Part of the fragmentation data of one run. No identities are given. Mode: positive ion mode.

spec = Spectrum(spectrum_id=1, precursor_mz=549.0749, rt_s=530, m_z=np.array([99.0797,101.0606,108.0863,115.0749,117.0904,146.1128,175.1327,199.1830,233.1779,234.1881,311.2954,312.3120,349.2564,547.0590]), i=np.array([0.121,0.114,0.126,0.082,1.000,0.082,0.514,0.071,0.403,0.070,0.328,0.102,0.112,0.085]))

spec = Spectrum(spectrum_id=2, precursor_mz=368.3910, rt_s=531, m_z=np.array([87.0434,166.1590,183.1844,256.2704,269.1086,284.2802,296.0946,310.1011,310.3116,355.0627,366.3724,368.3890]), i=np.array([0.043,0.043,0.102,0.045,0.051,0.062,0.045,0.038,0.049,0.034,0.232,1.000]))

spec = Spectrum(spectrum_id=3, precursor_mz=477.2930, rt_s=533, m_z=np.array([85.1009,98.9838,116.9946,199.1678,253.0436,267.1728,271.0509,308.2030,309.1036,365.1695,421.2429,435.3631,436.3603,475.3783]), i=np.array([0.039,1.000,0.042,0.028,0.029,0.145,0.037,0.029,0.038,0.084,0.036,0.169,0.084,0.028]))

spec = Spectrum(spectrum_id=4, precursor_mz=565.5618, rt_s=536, m_z=np.array([87.0407,227.2009,233.1749,281.3136,282.2791,283.2749,299.3097,300.3130,309.3289,310.3127,311.3099,327.3373,328.3508,562.3409]), i=np.array([0.085,0.158,0.088,0.103,1.000,0.111,0.179,0.167,0.321,0.799,0.335,0.254,0.103,0.111]))

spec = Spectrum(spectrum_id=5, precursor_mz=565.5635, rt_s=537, m_z=np.array([117.0904,146.1143,175.1318,233.1763,281.2903,282.2787,283.2736,299.3092,300.3159,310.3115,311.3098,327.3360,371.2364,565.5632]), i=np.array([0.139,0.116,0.195,0.132,0.083,0.623,0.098,0.151,0.101,0.714,0.102,0.079,0.090,1.000]))

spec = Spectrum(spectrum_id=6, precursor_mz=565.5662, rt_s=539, m_z=np.array([117.0914,175.1337,227.2107,233.1758,281.2958,282.2806,283.2831,299.3042,309.3268,310.3132,311.3146,312.2905,327.3348,565.5708]), i=np.array([0.106,0.120,0.039,0.075,0.096,0.665,0.162,0.157,0.099,0.582,0.156,0.037,0.041,1.000]))

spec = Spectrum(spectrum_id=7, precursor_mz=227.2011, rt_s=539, m_z=np.array([85.1042,95.0864,153.1427,168.1518,169.1853,227.1986]), i=np.array([0.127,0.061,0.089,0.051,0.064,1.000]))

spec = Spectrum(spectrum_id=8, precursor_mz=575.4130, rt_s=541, m_z=np.array([99.0810,117.0919,118.0944,175.1335,186.1218,199.1697,215.1556,233.1720,291.2207,352.2477,360.2501,401.3753,558.4525,572.4236]), i=np.array([0.244,1.000,0.127,0.302,0.270,0.156,0.127,0.386,0.221,0.153,0.247,0.140,0.143,0.347]))

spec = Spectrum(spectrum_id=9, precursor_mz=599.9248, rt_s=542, m_z=np.array([87.0436,109.1031,117.0890,203.1280,227.2029,255.2340,256.2359,282.2795,311.2946,391.2255,583.7629,597.4319,597.9507,599.9286]), i=np.array([0.284,0.230,0.233,0.155,1.000,0.757,0.172,0.142,0.203,0.159,0.145,0.281,0.230,0.378]))

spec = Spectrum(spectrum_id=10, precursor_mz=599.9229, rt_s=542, m_z=np.array([87.0439,89.0605,175.1330,211.2106,227.2016,228.1956,255.2348,256.2399,284.2650,453.3267,523.3834,597.4291,597.4695,599.9269]), i=np.array([0.949,0.238,0.238,0.271,1.000,0.266,0.930,0.360,0.224,0.201,0.206,0.346,0.187,0.762]))

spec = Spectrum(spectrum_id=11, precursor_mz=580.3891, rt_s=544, m_z=np.array([149.1324,157.0284,205.1103,215.1416,227.1971,233.1732,244.1721,255.2397,282.2823,283.2624,299.2555,577.8991,578.4038,580.3900]), i=np.array([0.063,0.047,0.070,0.061,0.134,0.046,0.048,0.084,0.111,0.162,0.069,0.056,0.177,1.000]))

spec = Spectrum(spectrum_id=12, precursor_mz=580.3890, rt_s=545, m_z=np.array([175.1309,186.1274,218.0442,227.1966,273.1894,281.2510,282.2885,295.2332,299.2547,299.3215,336.2517,577.3890,577.9122,580.3885]), i=np.array([0.054,0.073,0.045,0.052,0.052,0.048,0.054,0.064,0.102,0.045,0.071,0.073,0.090,1.000]))

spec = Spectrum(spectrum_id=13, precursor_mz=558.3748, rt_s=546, m_z=np.array([81.0704,108.0888,124.0858,127.1080,149.1351,237.2234,255.2307,265.2560,315.2204,496.4869,510.4773,555.5190,555.8610,558.3757]), i=np.array([0.061,0.063,0.070,0.068,0.061,0.078,0.173,0.116,0.078,0.074,0.063,0.097,0.068,1.000]))

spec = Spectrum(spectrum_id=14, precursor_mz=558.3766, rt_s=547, m_z=np.array([84.0446,87.0454,124.0854,133.0879,160.1085,177.1083,227.1994,228.2045,255.2299,256.2342,317.6779,556.3893,556.4788,558.3779]), i=np.array([0.069,0.113,0.119,0.083,0.075,0.071,0.187,0.117,0.177,0.088,0.073,0.131,0.077,1.000]))

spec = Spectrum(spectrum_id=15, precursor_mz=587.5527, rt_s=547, m_z=np.array([87.0443,115.0719,117.0924,131.0669,164.0685,171.1360,175.1351,186.1189,308.2710,435.3584,585.4092,585.4646,586.0469,587.5522]), i=np.array([0.108,0.054,0.375,0.053,0.057,0.077,0.070,0.053,0.053,0.053,0.093,0.099,0.169,1.000]))

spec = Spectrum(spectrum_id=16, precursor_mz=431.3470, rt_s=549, m_z=np.array([85.1014,98.9839,116.9931,153.0905,159.0802,165.0886,167.0647,175.0754,191.1119,219.1373,249.1071,414.3097,429.2866,429.3661]), i=np.array([0.082,1.000,0.081,0.066,0.039,0.162,0.074,0.052,0.033,0.033,0.033,0.034,0.110,0.177]))

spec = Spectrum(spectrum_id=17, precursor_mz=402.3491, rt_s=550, m_z=np.array([136.0499,137.0602,138.0670,149.1006,151.0716,177.0921,178.0936,191.1102,248.1766,318.6768,400.2676,400.2982,400.3532,402.3499]), i=np.array([0.063,0.237,0.104,0.070,0.043,0.335,0.082,0.106,0.043,0.056,0.052,0.058,0.059,1.000]))

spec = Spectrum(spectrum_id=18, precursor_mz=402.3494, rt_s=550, m_z=np.array([124.0530,136.0537,137.0576,138.0670,150.0646,163.0778,177.0905,178.1012,191.1084,205.1308,320.6912,359.3112,400.3122,402.3497]), i=np.array([0.023,0.115,0.323,0.156,0.051,0.021,0.288,0.020,0.071,0.027,0.020,0.020,0.036,1.000]))

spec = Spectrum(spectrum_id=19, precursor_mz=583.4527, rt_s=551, m_z=np.array([117.0911,159.1112,215.1380,233.1733,256.2420,265.2478,279.2309,283.2595,503.3293,558.0162,581.2343,581.3898,581.4408,583.4536]), i=np.array([0.077,0.033,0.031,0.042,0.045,0.048,0.050,0.083,0.032,0.061,0.040,0.105,0.864,1.000]))

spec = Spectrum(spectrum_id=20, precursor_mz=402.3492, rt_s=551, m_z=np.array([83.0860,85.1010,136.0538,137.0601,138.0687,139.0710,150.0666,151.0725,163.0768,177.0904,178.0943,191.1066,400.3071,402.3486]), i=np.array([0.013,0.012,0.066,0.252,0.091,0.014,0.040,0.023,0.015,0.221,0.033,0.034,0.022,1.000]))

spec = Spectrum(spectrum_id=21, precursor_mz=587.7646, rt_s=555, m_z=np.array([87.0436,95.0500,115.0770,117.0923,118.0919,146.1165,157.1233,175.1312,233.1750,291.2139,334.2455,413.9899,585.4017,586.0474]), i=np.array([0.244,0.100,0.182,1.000,0.095,0.102,0.100,0.788,0.376,0.137,0.097,0.100,0.112,0.140]))

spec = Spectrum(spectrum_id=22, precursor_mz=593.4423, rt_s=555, m_z=np.array([81.0349,115.0765,117.0887,175.1351,186.1261,204.1496,233.1722,244.1655,265.1069,283.2690,310.3171,311.2806,311.3059,531.4022]), i=np.array([0.301,0.314,1.000,0.455,0.369,0.218,0.369,0.295,0.202,0.192,0.545,0.208,0.186,0.279]))

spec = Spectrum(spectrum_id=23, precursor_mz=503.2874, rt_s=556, m_z=np.array([79.0516,87.0384,153.0007,193.0880,239.1544,283.2699,364.1381,399.2401,485.4045,497.2947,501.3447,501.4023,501.5320,503.2808]), i=np.array([0.079,0.070,0.070,0.093,0.099,0.073,0.076,0.076,0.067,0.096,0.222,0.134,0.079,1.000]))

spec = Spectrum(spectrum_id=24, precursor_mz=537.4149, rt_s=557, m_z=np.array([95.0883,166.1974,198.9077,219.2145,225.0349,255.2333,256.2646,279.2206,282.2768,283.2839,284.2959,299.3025,371.1023,537.4134]), i=np.array([0.057,0.088,0.094,0.061,0.062,0.116,0.052,0.052,0.356,0.132,0.073,0.108,0.057,1.000]))

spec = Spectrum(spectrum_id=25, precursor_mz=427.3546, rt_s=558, m_z=np.array([97.0995,99.0754,149.1001,163.1126,165.0896,166.0930,177.0907,190.0994,191.1066,205.1174,257.2396,318.2598,359.2959,405.9549]), i=np.array([0.095,0.089,0.136,0.159,1.000,0.189,0.148,0.089,0.111,0.128,0.097,0.086,0.086,0.084]))

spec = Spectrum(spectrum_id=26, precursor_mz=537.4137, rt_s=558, m_z=np.array([87.0443,122.1026,169.2031,175.1548,198.9045,227.2000,256.2614,265.2647,281.2873,282.2815,283.2804,284.2987,300.3148,537.4193]), i=np.array([0.281,0.097,0.100,0.109,0.128,0.116,0.103,0.103,0.166,1.000,0.169,0.153,0.100,0.772]))

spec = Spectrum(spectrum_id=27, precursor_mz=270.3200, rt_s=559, m_z=np.array([85.1002,268.3042]), i=np.array([1.000,0.500]))

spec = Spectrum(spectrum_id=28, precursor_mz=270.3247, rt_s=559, m_z=np.array([87.0628]), i=np.array([1.000]))

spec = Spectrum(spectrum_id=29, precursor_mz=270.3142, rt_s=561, m_z=np.array([85.1003,103.0545,123.1174,137.1019,270.3172]), i=np.array([0.104,0.073,0.068,0.056,1.000]))

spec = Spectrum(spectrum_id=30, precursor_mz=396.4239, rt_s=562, m_z=np.array([109.0637,122.0768,200.1982,201.1657,217.1601,228.2348,257.2087,301.2930,327.2690,353.2271,394.2324,396.4191]), i=np.array([0.119,0.050,0.048,0.041,0.035,0.124,0.037,0.059,0.045,0.039,0.039,1.000]))

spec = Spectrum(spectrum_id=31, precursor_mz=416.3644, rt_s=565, m_z=np.array([119.0852,122.0709,135.0797,150.0667,151.0756,152.0813,163.0788,165.0882,177.0913,191.1080,192.1073,205.1214,206.1293,416.3659]), i=np.array([0.040,0.034,0.038,0.116,0.884,0.093,0.038,0.036,0.031,0.128,0.033,0.047,0.030,1.000]))

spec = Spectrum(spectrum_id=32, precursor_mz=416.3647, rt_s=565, m_z=np.array([122.0722,123.0801,149.0950,150.0678,151.0753,152.0794,164.0828,177.0914,191.1076,192.1115,205.1228,206.1264,219.1379,416.3654]), i=np.array([0.014,0.015,0.013,0.101,0.729,0.079,0.019,0.062,0.141,0.020,0.079,0.015,0.015,1.000]))

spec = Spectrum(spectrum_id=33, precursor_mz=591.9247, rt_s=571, m_z=np.array([90.9751,105.9993,213.0773,235.1664,309.3291,310.3141,311.3082,320.2322,471.2906,483.3916,548.3334,588.3646,589.3522,589.3953]), i=np.array([0.452,0.562,0.411,0.397,0.466,0.835,0.712,0.425,0.466,0.425,0.548,0.452,1.000,0.479]))

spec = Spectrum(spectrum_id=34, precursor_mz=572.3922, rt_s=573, m_z=np.array([87.0461,117.0951,227.2044,284.2937,334.2556,510.4792,534.5286,552.5435,569.4045,569.4791,570.4611,570.5416,570.5811,572.3923]), i=np.array([0.122,0.119,0.169,0.318,0.132,0.126,0.152,0.381,0.149,0.142,0.129,0.603,0.192,1.000]))

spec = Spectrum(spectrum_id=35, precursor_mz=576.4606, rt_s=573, m_z=np.array([141.0905,227.2006,233.1676,241.2034,256.2357,269.3031,283.2867,337.9675,469.3136,572.8978,573.3645,573.8927,574.3585,576.4633]), i=np.array([0.044,0.091,0.055,0.049,0.070,0.047,0.049,0.045,0.057,0.063,0.226,0.078,0.140,1.000]))

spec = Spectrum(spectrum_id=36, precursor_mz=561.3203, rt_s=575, m_z=np.array([77.0358,124.0876,189.1631,199.1657,281.2993,282.2775,283.2755,310.3162,427.2538,469.3164,507.4444,558.3944,559.3849,559.5164]), i=np.array([0.066,0.276,0.100,0.074,0.093,0.348,0.198,0.168,0.091,0.076,0.068,0.085,1.000,0.106]))

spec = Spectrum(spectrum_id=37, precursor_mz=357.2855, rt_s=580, m_z=np.array([81.0702,99.0797,110.1012,141.0813,147.1158,159.0762,175.1508,177.1224,195.1230,209.1621,257.2238,311.2161,338.3454,355.2832]), i=np.array([0.490,0.736,0.641,0.509,0.490,0.490,0.528,0.415,0.415,0.604,0.811,0.509,0.528,1.000]))

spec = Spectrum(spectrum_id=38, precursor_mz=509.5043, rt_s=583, m_z=np.array([81.0708,131.0623,226.2152,253.2633,254.2476,271.2811,281.2916,282.2809,283.2772,299.3023,310.3144,328.3398,493.3387,509.5085]), i=np.array([0.084,0.095,0.132,0.294,0.779,0.073,0.221,1.000,0.263,0.157,0.143,0.073,0.092,0.787]))

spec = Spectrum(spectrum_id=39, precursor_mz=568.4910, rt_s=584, m_z=np.array([251.2428,282.2790,283.2921,299.3037,310.3125,326.2737,344.2788,552.5375,565.3546,565.4415,565.5718,566.4415,566.5696,568.4894]), i=np.array([0.183,0.519,0.100,0.142,0.142,0.368,0.325,0.140,0.150,1.000,0.268,0.557,0.145,0.125]))

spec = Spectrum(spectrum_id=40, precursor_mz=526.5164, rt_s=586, m_z=np.array([190.8985,257.2703,266.2841,270.2832,271.2844,284.2933,508.4706,508.5090,509.5105,510.5126,523.4362,524.3183,524.4359,526.5206]), i=np.array([0.115,0.120,0.103,0.147,0.137,0.173,0.218,0.778,0.291,0.158,0.197,0.113,0.152,1.000]))

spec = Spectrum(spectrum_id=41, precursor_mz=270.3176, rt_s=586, m_z=np.array([85.1019,139.1126,270.3164]), i=np.array([0.082,0.033,1.000]))

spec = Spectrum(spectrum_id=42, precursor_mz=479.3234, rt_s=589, m_z=np.array([98.9842,111.1158,116.9681,225.1048,239.1416,267.1716,268.1827,322.0600,372.3778,373.0170,436.3134,476.3947,477.3001,479.3294]), i=np.array([1.000,0.062,0.051,0.048,0.041,0.200,0.044,0.048,0.065,0.037,0.053,0.053,0.051,0.569]))

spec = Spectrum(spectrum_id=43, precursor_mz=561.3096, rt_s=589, m_z=np.array([124.0867,199.1366,282.2812,283.2552,285.2997,309.3191,310.2962,457.2933,514.9898,515.2738,515.3152,515.4764,559.3809,559.5211]), i=np.array([0.133,0.055,0.122,0.069,0.060,0.046,0.046,0.083,0.069,0.058,0.053,0.044,1.000,0.154]))

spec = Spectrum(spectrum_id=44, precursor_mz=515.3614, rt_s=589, m_z=np.array([98.9750,117.0891,133.0724,140.0111,189.9866,200.1246,275.2372,339.2933,435.3578,445.2540,512.3810,513.3340,513.3784,515.3544]), i=np.array([0.040,0.032,0.038,0.038,0.040,0.047,0.037,0.043,0.041,0.041,0.063,0.036,0.037,1.000]))

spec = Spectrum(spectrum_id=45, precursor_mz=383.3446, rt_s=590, m_z=np.array([87.0434,143.1058,186.1096,187.1249,188.1099,204.1819,255.1874,280.1212,296.2915,338.3356,368.3243,381.2329,381.3205,383.3434]), i=np.array([0.169,0.058,0.091,0.224,0.120,0.071,0.084,0.081,0.088,0.185,0.065,0.221,0.065,1.000]))

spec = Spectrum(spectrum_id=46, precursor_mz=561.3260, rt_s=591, m_z=np.array([84.0429,137.1296,163.1139,179.1391,209.1564,279.2284,281.2458,282.2460,284.2701,413.2967,515.3046,559.3759,559.5162,561.3233]), i=np.array([0.050,0.054,0.062,0.061,0.052,0.090,0.055,0.050,0.059,0.052,0.086,0.808,0.107,1.000]))

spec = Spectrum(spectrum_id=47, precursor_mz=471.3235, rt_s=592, m_z=np.array([113.0968,138.1353,155.0217,340.9561,413.2469,426.3180,430.3934,468.5576,468.8214,469.0544,469.3353,469.3748,469.7602,471.3295]), i=np.array([0.075,0.051,0.057,0.075,0.066,0.046,0.035,0.037,0.040,0.046,0.115,0.075,0.062,1.000]))

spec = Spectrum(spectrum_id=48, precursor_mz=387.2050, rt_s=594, m_z=np.array([97.0775,183.1648,185.1688,200.0702,283.1505,340.3412,342.1656,367.2055,385.2328,385.2639]), i=np.array([0.419,0.322,0.419,0.710,0.322,0.258,0.290,0.258,0.694,1.000]))

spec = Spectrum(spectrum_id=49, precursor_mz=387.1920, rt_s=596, m_z=np.array([87.0478,143.0121,341.1921,385.2537]), i=np.array([0.262,0.224,0.589,1.000]))

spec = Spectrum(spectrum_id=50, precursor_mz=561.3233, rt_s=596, m_z=np.array([81.0689,264.2706,264.8871,279.2323,282.2823,302.3012,303.1559,469.3143,515.3197,516.3271,546.5241,559.3793,559.5287,561.3278]), i=np.array([0.080,0.256,0.058,0.058,0.143,0.053,0.059,0.058,0.127,0.058,0.096,1.000,0.109,0.718]))

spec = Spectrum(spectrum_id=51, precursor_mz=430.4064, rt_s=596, m_z=np.array([97.1021,111.1185,137.1332,165.0909,176.1444,177.0965,193.2019,233.1482,317.2460,341.3252,397.3617,427.2934,428.3070,430.4013]), i=np.array([0.053,0.053,0.062,0.136,0.049,0.072,0.062,0.053,0.046,0.060,0.046,0.063,0.201,1.000]))

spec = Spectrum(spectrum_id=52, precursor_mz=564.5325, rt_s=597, m_z=np.array([253.2695,264.2698,265.2765,282.2748,283.2838,310.3065,311.3160,515.3221,546.5246,547.5246,561.2740,561.3251,561.4135,562.3348]), i=np.array([0.099,1.000,0.192,0.298,0.118,0.158,0.135,0.155,0.404,0.138,0.126,0.845,0.113,0.389]))

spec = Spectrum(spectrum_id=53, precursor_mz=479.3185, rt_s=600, m_z=np.array([83.0460,87.0432,98.9827,239.1529,254.2473,267.1785,268.1803,311.1393,435.3610,476.2834,477.2367,477.4132,477.4302,479.3223]), i=np.array([0.088,0.091,0.725,0.112,0.094,0.094,0.100,0.082,0.109,0.109,0.175,0.091,0.118,1.000]))

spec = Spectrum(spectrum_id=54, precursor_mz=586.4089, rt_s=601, m_z=np.array([99.0811,135.1156,250.1159,252.2714,297.2783,305.2461,307.2701,327.1659,371.2396,393.9839,412.2638,583.2754,584.5657,586.4081]), i=np.array([0.072,0.177,0.064,0.095,0.107,0.125,0.064,0.082,0.095,0.102,0.102,0.110,0.135,1.000]))

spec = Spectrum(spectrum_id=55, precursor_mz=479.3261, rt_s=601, m_z=np.array([98.9846,157.1211,219.1319,267.1707,285.1825,311.1300,341.2636,411.1543,423.1898,435.3696,436.8224,470.7876,477.4365,479.3212]), i=np.array([0.483,0.057,0.047,0.076,0.064,0.068,0.042,0.038,0.051,0.193,0.040,0.036,0.042,1.000]))

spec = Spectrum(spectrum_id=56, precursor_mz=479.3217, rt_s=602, m_z=np.array([98.9845,220.1364,267.0267,268.1768,286.1877,309.0038,311.0929,311.1329,381.8161,435.3615,476.2863,477.2145,477.3055,479.3226]), i=np.array([0.454,0.036,0.044,0.036,0.035,0.044,0.036,0.033,0.033,0.129,0.086,0.041,0.032,1.000]))

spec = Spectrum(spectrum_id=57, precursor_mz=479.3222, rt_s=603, m_z=np.array([98.9853,124.9363,167.0636,184.8728,202.8776,227.1772,311.0931,311.1366,432.3791,435.3532,464.3977,477.4212,477.8186,479.3268]), i=np.array([0.292,0.063,0.069,0.061,0.059,0.067,0.077,0.085,0.061,0.063,0.055,0.069,0.051,1.000]))

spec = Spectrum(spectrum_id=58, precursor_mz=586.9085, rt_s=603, m_z=np.array([84.0455,87.0442,107.0843,120.0615,227.2061,247.2487,263.2354,301.2045,542.9634,565.3757,583.4879,583.8833,585.3955,586.9119]), i=np.array([0.100,0.080,0.086,0.086,0.149,0.111,0.076,0.093,0.093,0.104,0.100,0.294,0.121,1.000]))

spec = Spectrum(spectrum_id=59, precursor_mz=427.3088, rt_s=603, m_z=np.array([158.0033,163.1105,165.1694,173.1306,201.1154,259.1340,307.7119,331.1075,414.2974,424.4396,425.1140,425.4503]), i=np.array([0.410,0.795,1.000,0.487,0.641,0.462,0.564,0.743,0.538,0.641,0.743,0.692]))

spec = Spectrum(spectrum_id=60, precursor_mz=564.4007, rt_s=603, m_z=np.array([99.0392,282.2765,283.2789,309.3196,310.3098,312.3322,479.3290,515.3447,516.3334,547.5428,560.3923,561.3205,562.3326,564.4033]), i=np.array([0.068,0.205,0.104,0.109,0.329,0.077,0.075,0.109,0.121,0.075,0.070,1.000,0.507,0.121]))

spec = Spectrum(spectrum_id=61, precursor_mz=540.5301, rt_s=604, m_z=np.array([87.0434,135.1208,256.2689,258.2661,282.2774,283.2848,284.2950,299.3034,302.3026,479.3394,522.5233,523.5226,538.4429,538.5367]), i=np.array([0.485,0.356,0.396,0.376,0.663,0.733,1.000,0.426,0.851,0.495,0.812,0.634,0.534,0.930]))

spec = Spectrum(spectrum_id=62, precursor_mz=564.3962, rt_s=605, m_z=np.array([191.1031,282.2426,282.2786,309.3297,310.3066,311.1332,311.2967,515.3152,544.9811,561.3237,562.3263,562.3950,562.5061,564.3976]), i=np.array([0.059,0.066,0.092,0.078,0.195,0.073,0.098,0.069,0.059,1.000,0.231,0.085,0.092,0.179]))

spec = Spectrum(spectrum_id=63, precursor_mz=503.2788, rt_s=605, m_z=np.array([165.0956,173.0048,275.1656,311.2969,386.3783,411.2645,437.2088,457.2813,500.3566,500.4707,501.3377,501.3787,501.5125,503.2848]), i=np.array([0.060,0.051,0.057,0.042,0.041,0.041,0.044,0.166,0.053,0.041,0.149,0.065,0.041,1.000]))

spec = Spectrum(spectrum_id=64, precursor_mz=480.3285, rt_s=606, m_z=np.array([98.9841,105.0671,124.9354,153.1649,179.1133,267.1726,275.1929,311.1340,330.8203,423.3506,460.2726,463.5572,477.4234,480.3251]), i=np.array([0.331,0.230,0.622,0.176,0.216,0.189,0.189,0.689,0.230,0.297,0.196,0.182,0.230,1.000]))

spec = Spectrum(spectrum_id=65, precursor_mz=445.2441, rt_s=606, m_z=np.array([166.0940,175.1064,203.1032,219.0255,345.1341,353.2328,390.3038,399.2386,400.2592,428.3521,442.4035,443.2962,443.3272,445.2388]), i=np.array([0.049,0.038,0.033,0.032,0.029,0.042,0.051,0.083,0.028,0.038,0.034,0.179,0.159,1.000]))

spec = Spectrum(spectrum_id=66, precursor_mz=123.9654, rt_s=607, m_z=np.array([83.0593,123.9643]), i=np.array([0.582,1.000]))

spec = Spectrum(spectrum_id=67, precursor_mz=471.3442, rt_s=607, m_z=np.array([115.0715,116.0796,180.0938,235.1694,245.0779,335.1830,349.1692,423.3245,468.2157,468.3524,468.5532,469.3400,469.3963,469.5319]), i=np.array([0.395,0.263,0.342,0.289,0.276,0.303,0.276,0.289,0.250,0.316,1.000,0.355,0.263,0.303]))

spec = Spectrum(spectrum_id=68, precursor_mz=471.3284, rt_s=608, m_z=np.array([123.0411,189.1664,229.2195,419.2264,426.9626,468.4789,468.5692,469.2979,469.3241,469.3823,469.4611,471.3288]), i=np.array([0.052,0.060,0.064,0.048,0.071,0.052,0.045,0.093,0.131,0.052,0.043,1.000]))

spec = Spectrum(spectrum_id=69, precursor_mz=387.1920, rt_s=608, m_z=np.array([97.0635,123.1063,144.0465,174.1083,185.0969,217.1939,283.1670,292.2023,300.8321,341.1945,385.1189,385.2539,385.2899,385.3555]), i=np.array([0.127,0.162,0.149,0.140,0.166,0.114,0.157,0.131,0.109,0.454,0.140,1.000,0.336,0.122]))

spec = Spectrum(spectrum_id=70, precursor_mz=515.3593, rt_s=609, m_z=np.array([80.0481,84.0433,87.0439,143.1190,188.1436,292.1857,299.0572,338.2654,353.2138,415.9518,472.3636,513.3981,513.4905,515.3574]), i=np.array([0.042,0.066,0.062,0.076,0.044,0.074,0.044,0.048,0.044,0.072,0.044,0.087,0.058,1.000]))

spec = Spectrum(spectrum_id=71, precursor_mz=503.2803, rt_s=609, m_z=np.array([159.9960,167.0668,190.9075,221.1390,303.1059,399.2444,457.2843,458.2707,489.8495,500.8101,501.2995,501.3347,501.3738,503.2858]), i=np.array([0.031,0.024,0.025,0.032,0.028,0.031,0.131,0.038,0.038,0.025,0.055,0.091,0.056,1.000]))

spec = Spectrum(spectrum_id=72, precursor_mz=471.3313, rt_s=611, m_z=np.array([98.9827,162.0466,182.9935,203.0276,205.0940,269.0757,348.1887,413.2794,435.2808,469.2012,469.3117,469.3814,469.5433,471.3278]), i=np.array([0.060,0.046,0.048,0.076,0.048,0.038,0.044,0.038,0.062,0.046,0.040,0.044,0.044,1.000]))

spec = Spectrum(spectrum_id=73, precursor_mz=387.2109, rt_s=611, m_z=np.array([103.0337,233.2190,249.8827,259.2396,283.0961,341.1911,342.1920,385.2526,385.2923,385.3841]), i=np.array([0.243,0.165,0.175,0.466,0.155,0.592,0.417,1.000,0.913,0.262]))

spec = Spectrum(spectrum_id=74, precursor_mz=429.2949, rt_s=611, m_z=np.array([191.0978,243.2245,245.2296,333.2675,387.1594,405.9556,427.2577,427.3020]), i=np.array([0.067,0.052,0.079,0.111,0.082,0.064,0.062,1.000]))

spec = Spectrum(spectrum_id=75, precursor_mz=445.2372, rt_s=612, m_z=np.array([115.0784,164.0807,236.0589,399.1659,399.2360,400.2313,427.2172,441.4329,443.0390,443.2216,443.3004,443.3441,445.2383]), i=np.array([0.044,0.037,0.047,0.033,0.089,0.034,0.040,0.036,0.031,0.033,0.086,0.123,1.000]))

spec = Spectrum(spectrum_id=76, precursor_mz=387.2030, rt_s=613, m_z=np.array([82.9448,84.0880,109.0994,191.1806,283.1465,329.1642,338.3499,341.1644,341.2013,355.2656,371.2252,385.2603,385.2940,387.1991]), i=np.array([0.053,0.053,0.055,0.046,0.057,0.049,0.036,0.055,0.047,0.058,0.055,0.126,0.144,1.000]))

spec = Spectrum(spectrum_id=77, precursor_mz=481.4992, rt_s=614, m_z=np.array([97.1003,195.2098,205.1014,206.0094,223.2067,259.0482,311.1340,421.2068,463.4693,465.2277,478.4965,479.2728,479.3277,479.5191]), i=np.array([0.125,0.083,0.083,0.080,0.113,0.074,0.071,0.077,0.062,0.077,0.062,0.083,1.000,0.062]))

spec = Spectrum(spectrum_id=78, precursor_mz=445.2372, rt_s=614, m_z=np.array([149.0265,222.0459,280.0476,283.1582,301.0725,357.1854,371.2430,387.3663,399.2316,404.9843,427.3572,443.2993,445.2396]), i=np.array([0.053,0.037,0.053,0.047,0.048,0.027,0.040,0.052,0.067,0.037,0.028,0.152,1.000]))

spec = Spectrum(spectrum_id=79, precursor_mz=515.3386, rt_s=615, m_z=np.array([84.0453,174.9866,190.0972,208.8789,272.2361,313.1129,490.9683,508.6161,512.3599,512.5193,513.3024,513.3417,513.4082,513.5211]), i=np.array([0.510,0.471,0.529,0.451,0.490,0.431,0.451,0.471,0.490,0.823,0.510,1.000,0.588,0.666]))

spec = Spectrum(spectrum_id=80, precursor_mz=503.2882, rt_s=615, m_z=np.array([207.0134,227.0931,336.0150,342.7809,353.2244,400.2367,401.2388,422.9655,457.2810,458.2861,500.3541,500.5171,501.3508,503.2844]), i=np.array([0.054,0.054,0.046,0.054,0.056,0.042,0.040,0.052,0.048,0.042,0.056,0.052,0.191,1.000]))

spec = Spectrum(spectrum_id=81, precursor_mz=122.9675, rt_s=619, m_z=np.array([83.0592,108.9464]), i=np.array([1.000,0.656]))

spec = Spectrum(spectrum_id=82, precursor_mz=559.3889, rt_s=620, m_z=np.array([87.0428,124.0853,133.0932,265.2673,292.2180,323.7315,404.1473,457.2846,459.4275,473.2018,515.3162,556.3703,557.3751,559.3843]), i=np.array([0.082,0.048,0.056,0.049,0.044,0.042,0.050,0.056,0.057,0.048,0.069,0.166,0.078,1.000]))

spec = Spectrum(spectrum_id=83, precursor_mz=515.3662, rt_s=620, m_z=np.array([84.0443,90.0618,175.9552,226.8977,283.0750,336.1008,373.1783,431.1881,456.5472,470.4339,490.1468,497.3212,512.4863,513.2143]), i=np.array([0.702,0.784,0.676,0.702,0.621,0.973,0.649,0.541,0.945,0.594,0.757,0.892,0.541,1.000]))

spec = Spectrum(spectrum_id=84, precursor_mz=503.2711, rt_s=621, m_z=np.array([165.0904,226.1078,227.1039,241.1070,285.1705,341.1851,367.0390,419.0237,444.2975,457.2831,464.1239,500.6089,501.3334,501.4769]), i=np.array([0.291,0.416,0.541,0.820,0.347,0.416,0.305,0.389,0.319,0.986,0.305,0.361,1.000,0.555]))

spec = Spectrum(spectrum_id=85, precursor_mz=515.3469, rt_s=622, m_z=np.array([84.0445,151.1155,242.0590,256.2660,285.2942,293.2395,337.1858,420.4760,457.3397,469.2490,473.3090,479.3140,486.9628,512.3944]), i=np.array([1.000,0.808,0.404,0.404,0.481,0.423,0.481,0.423,0.461,0.442,0.519,0.538,0.634,0.500]))

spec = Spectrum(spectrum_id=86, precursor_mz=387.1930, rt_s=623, m_z=np.array([283.1506,294.1710,313.2764,318.9005,341.1935,343.8756,359.1999,371.2260,384.2885,385.2086,385.2526]), i=np.array([0.196,0.373,0.196,0.226,0.559,0.412,0.196,0.206,0.353,0.471,1.000]))

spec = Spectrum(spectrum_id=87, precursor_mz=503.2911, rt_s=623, m_z=np.array([95.0694,106.9661,227.0857,261.0374,312.2935,363.8433,399.2374,421.9609,430.2485,457.2729,459.2811,501.3061,501.3445,501.3750]), i=np.array([0.485,0.198,0.267,0.218,0.228,0.218,0.347,0.198,0.208,1.000,0.445,0.297,0.673,0.822]))

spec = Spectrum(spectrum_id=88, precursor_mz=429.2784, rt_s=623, m_z=np.array([87.0398,90.9775,190.0142,274.2555,297.0741,319.2787,386.9967,404.9178,405.9861,411.2949,424.8871,427.2995,429.2843]), i=np.array([0.074,0.055,0.107,0.078,0.110,0.055,0.087,0.094,0.084,0.061,0.065,1.000,1.000]))

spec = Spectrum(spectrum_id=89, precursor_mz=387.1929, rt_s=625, m_z=np.array([117.9610,147.1000,255.1441,283.1267,318.9970,341.1671,348.8279,371.2239,382.9226,385.2564,385.2999]), i=np.array([0.157,0.239,0.134,0.134,0.216,0.142,0.164,0.313,0.127,1.000,0.149]))

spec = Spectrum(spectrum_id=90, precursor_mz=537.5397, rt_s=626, m_z=np.array([133.9707,234.9294,271.2870,281.2969,282.2797,282.3364,283.2843,287.1346,299.3078,300.3156,489.7981,526.3616,534.3245,537.5390]), i=np.array([0.042,0.057,0.045,0.123,1.000,0.036,0.212,0.051,0.183,0.050,0.048,0.041,0.051,0.533]))

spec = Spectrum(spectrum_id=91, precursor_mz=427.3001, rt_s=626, m_z=np.array([85.0964,149.0666,209.9160,220.0158,223.0994,226.9523,244.9979,258.9553,381.3050,386.9793,394.8031,425.2121,425.3622,427.3023]), i=np.array([0.053,0.044,0.059,0.044,0.059,0.053,0.046,0.046,0.042,0.048,0.065,0.059,0.044,1.000]))

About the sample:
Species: Homo sapiens
MS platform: maXis impact HD
This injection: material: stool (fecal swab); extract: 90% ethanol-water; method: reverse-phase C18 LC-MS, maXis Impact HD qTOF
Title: American Gut Phase 1 - Metabolomics
MassIVE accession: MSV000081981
